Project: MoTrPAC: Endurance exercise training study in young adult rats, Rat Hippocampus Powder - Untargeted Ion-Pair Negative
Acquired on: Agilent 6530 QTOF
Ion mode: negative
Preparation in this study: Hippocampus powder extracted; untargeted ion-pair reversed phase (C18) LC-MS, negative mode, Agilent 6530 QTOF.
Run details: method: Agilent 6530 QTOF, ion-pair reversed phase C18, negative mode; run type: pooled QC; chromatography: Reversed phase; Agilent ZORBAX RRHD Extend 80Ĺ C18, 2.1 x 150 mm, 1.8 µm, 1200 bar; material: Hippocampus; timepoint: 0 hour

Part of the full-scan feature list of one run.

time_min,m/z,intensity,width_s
13.66,844.050,1.5e3,9
13.66,866.062,1.4e3,44
13.66,708.054,1.3e3,17
13.66,605.014,1.2e3,17
13.66,890.058,1.2e3,19
13.66,638.025,1.1e3,8
13.66,955.049,1.0e3,20
13.66,533.027,1.0e3,14
13.67,733.038,2.9e3,37
13.67,445.200,2.8e3,7
13.67,811.052,2.7e3,36
13.67,277.181,2.3e3,9
13.67,681.023,2.2e3,9
13.67,769.052,2.1e3,6
13.67,827.047,2.0e3,22
13.67,855.057,1.9e3,13
13.67,893.068,1.6e3,15
13.67,756.050,1.6e3,29
13.67,635.020,1.6e3,10
13.67,816.053,1.4e3,34
13.67,782.065,1.4e3,13
13.67,856.050,1.4e3,34
13.67,925.075,1.2e3,15
13.67,648.021,1.1e3,14
13.67,430.291,1.1e3,7
13.67,471.266,1.0e3,16
13.67,910.068,1.0e3,24
13.69,826.786,4.1e3,67
13.69,362.158,3.2e3,7
13.69,779.051,2.6e3,23
13.69,868.065,2.5e3,39
13.69,359.184,2.2e3,8
13.69,713.031,2.0e3,15
13.69,693.029,1.9e3,15
13.69,824.051,1.7e3,19
13.69,444.162,1.6e3,7
13.69,601.019,1.4e3,16
13.69,706.038,1.4e3,8
13.69,884.061,1.4e3,30
13.69,750.057,1.3e3,9
13.69,700.036,1.2e3,13
13.69,718.053,1.2e3,13
13.71,751.039,2.7e3,40
13.71,777.042,2.5e3,28
13.71,807.047,2.4e3,25
13.71,773.043,2.1e3,15
13.71,786.050,2.1e3,24
13.71,842.060,2.0e3,11
13.71,675.026,1.8e3,16
13.71,603.024,1.5e3,5
13.71,1122.999,1.5e3,42
13.71,782.051,1.5e3,29
13.71,874.063,1.3e3,20
13.71,702.039,1.3e3,7
13.71,932.073,1.1e3,13
13.71,634.029,1.0e3,13
13.72,728.044,1.9e3,15
13.72,792.058,1.9e3,16
13.72,834.055,1.9e3,21
13.72,862.060,1.7e3,21
13.72,748.052,1.7e3,10
13.72,880.063,1.4e3,25
13.72,672.040,1.4e3,25
13.72,678.028,1.3e3,16
13.72,587.012,1.2e3,12
13.72,567.023,1.2e3,9
13.72,832.070,1.1e3,9
13.72,878.072,1.1e3,28
13.72,924.066,1.1e3,6
13.74,486.876,2.2e3,64
13.74,745.030,2.2e3,20
13.74,699.025,2.0e3,26
13.74,869.065,2.0e3,23
13.74,705.030,2.0e3,11
13.74,736.042,1.9e3,13
13.74,820.056,1.8e3,26
13.74,776.048,1.8e3,12
13.74,802.053,1.8e3,32
13.74,784.049,1.7e3,17
13.74,760.044,1.7e3,40
13.74,906.075,1.2e3,11
13.74,744.039,1.2e3,17
13.74,911.060,1.1e3,14
13.74,941.067,1.0e3,8
13.74,649.032,9.9e2,11
13.74,632.036,9.4e2,6
13.76,757.525,3.7e3,6
13.76,757.038,2.4e3,9
13.76,719.027,2.1e3,17
13.76,803.042,2.0e3,11
13.76,995.659,1.9e3,5
13.76,863.052,1.8e3,13
13.76,717.030,1.8e3,18
13.76,820.070,1.7e3,17
13.76,840.059,1.7e3,21
13.76,818.056,1.6e3,14
13.76,676.041,1.4e3,17
13.76,790.058,1.4e3,8
13.76,627.023,1.3e3,16
13.76,879.071,1.3e3,7
